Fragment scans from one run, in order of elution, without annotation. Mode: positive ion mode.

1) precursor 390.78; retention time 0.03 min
112.56 4
148.89 100
149.70 2
166.07 4
166.68 47
260.32 21
278.00 6
278.70 54

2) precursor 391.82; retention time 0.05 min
112.56 6
148.93 100
166.68 47
260.39 31
278.65 77
279.66 3

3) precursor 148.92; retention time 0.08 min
104.45 6
106.82 22
120.74 9
129.77 9
130.78 5
148.84 100

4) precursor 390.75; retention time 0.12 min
148.89 100
166.66 40
260.25 9
278.61 72

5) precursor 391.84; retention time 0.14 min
112.46 3
148.88 100
166.61 51
259.76 4
260.45 19
278.60 72

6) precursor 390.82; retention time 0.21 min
112.52 3
148.89 100
166.67 48
259.41 4
260.42 13
277.81 3
278.65 78

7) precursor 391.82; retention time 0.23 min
112.56 5
148.91 100
166.64 46
259.50 4
260.36 28
278.65 83

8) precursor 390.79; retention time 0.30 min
112.62 6
148.89 100
166.69 44
259.92 5
260.55 11
277.87 5
278.64 73

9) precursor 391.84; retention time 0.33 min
112.64 2
148.27 2
148.91 100
166.66 35
259.26 4
260.39 23
278.63 82
279.73 3

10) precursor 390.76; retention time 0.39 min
112.43 3
148.90 100
166.68 56
259.59 4
260.38 14
278.60 77

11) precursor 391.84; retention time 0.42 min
112.67 3
148.95 100
166.67 54
258.82 3
260.42 30
277.86 5
278.67 80

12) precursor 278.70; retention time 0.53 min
148.90 43
166.67 19
204.59 100
216.99 6
222.52 10
233.13 5

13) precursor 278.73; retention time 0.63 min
149.05 27
166.78 62
203.23 23
204.48 100
214.80 8
222.57 11
224.89 10
242.68 19
278.54 12

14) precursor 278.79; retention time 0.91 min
148.88 26
166.76 87
202.31 15
203.60 20
204.39 100
235.11 4
242.49 10
250.94 13

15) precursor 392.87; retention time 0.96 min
112.74 7
148.87 100
149.88 59
150.91 7
164.38 2
166.69 52
167.65 23
168.64 7
259.72 11
260.51 20
261.47 11
262.49 2
277.92 4
278.63 44
279.63 99
280.50 8

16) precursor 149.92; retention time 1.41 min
121.50 55
130.69 13
148.13 23
149.90 100

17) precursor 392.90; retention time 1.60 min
111.81 6
112.91 6
120.79 3
148.93 100
149.88 57
150.99 3
165.77 8
166.74 58
167.60 42
259.72 3
260.49 17
261.35 28
262.24 5
277.30 2
278.75 52
279.63 91
280.63 13

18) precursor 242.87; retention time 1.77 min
144.63 15
165.79 5
224.70 20
242.93 100

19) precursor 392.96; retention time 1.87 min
112.11 3
112.72 5
148.87 99
149.87 71
150.89 4
166.69 46
167.69 18
168.65 3
255.56 6
258.35 2
259.83 3
260.68 5
261.37 25
278.59 45
279.63 100
280.78 4

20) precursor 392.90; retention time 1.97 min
112.34 7
113.59 3
148.89 100
149.90 36
150.87 4
165.76 3
166.68 27
167.62 19
259.69 8
260.44 8
261.39 31
278.62 43
279.66 80
280.81 12

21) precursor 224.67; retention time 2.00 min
97.65 11
126.91 7
128.68 6
140.80 14
163.93 29
165.13 4
180.72 100
196.69 40
206.95 17
209.37 16

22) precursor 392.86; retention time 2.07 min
112.16 2
113.43 4
148.84 100
149.84 57
150.89 5
166.66 68
167.64 58
251.75 3
258.92 4
260.33 20
261.40 28
278.07 2
278.72 41
279.65 91
280.84 6

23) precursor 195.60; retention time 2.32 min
88.79 13
106.76 2
124.66 12
127.94 6
132.60 17
136.12 9
154.03 5
162.61 90
163.59 100
165.31 53
166.84 33
167.68 11
171.73 10
176.78 43
180.12 30
180.81 22
181.56 34
195.61 18

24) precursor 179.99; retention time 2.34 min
105.15 16
106.98 16
120.60 7
133.14 23
147.46 4
149.36 22
152.25 7
162.68 100
179.79 18

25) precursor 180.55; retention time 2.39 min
93.81 15
104.73 12
110.83 3
120.81 12
122.88 19
124.91 23
145.64 3
146.47 10
148.54 84
152.56 41
161.77 6
162.75 100
163.81 6
166.27 25
180.70 32

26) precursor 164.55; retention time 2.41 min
58.50 10
89.93 6
101.95 12
104.77 13
107.79 13
117.67 5
119.03 16
120.02 12
131.52 46
132.56 63
133.57 58
136.00 3
145.85 11
146.60 49
147.90 24
149.60 82
150.58 100
164.78 39

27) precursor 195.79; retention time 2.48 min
104.88 3
106.81 4
148.83 2
162.76 7
163.62 100
166.80 3
167.63 3
176.59 2
178.02 8
178.95 4
180.75 17
181.44 47
183.39 3

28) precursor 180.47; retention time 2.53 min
69.78 12
84.39 33
95.91 3
104.60 5
107.01 3
120.58 12
122.67 14
124.56 3
134.46 4
144.92 5
147.51 8
148.62 14
150.15 3
152.45 11
162.67 100
165.78 6
166.56 9
167.49 4

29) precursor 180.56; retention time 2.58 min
92.85 4
104.75 29
105.73 3
108.93 4
111.47 4
119.93 8
121.23 5
122.64 14
134.69 5
138.71 3
144.85 20
148.67 12
149.39 5
151.94 2
152.60 22
161.80 14
162.71 100
166.31 15
180.71 37

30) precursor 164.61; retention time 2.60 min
104.86 16
108.47 16
117.72 3
119.54 14
120.47 7
131.59 14
132.52 63
133.58 69
136.18 3
139.33 3
145.80 10
146.62 17
149.52 86
150.52 100

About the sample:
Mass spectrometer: LCQ Advantage
Sample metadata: treatment: taurolithocholic acid (TLCA); run type: medium control
Data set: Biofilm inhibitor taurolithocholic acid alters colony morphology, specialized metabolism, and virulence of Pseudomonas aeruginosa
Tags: Bile acids, biofilms, taurolithocholic acid
Repository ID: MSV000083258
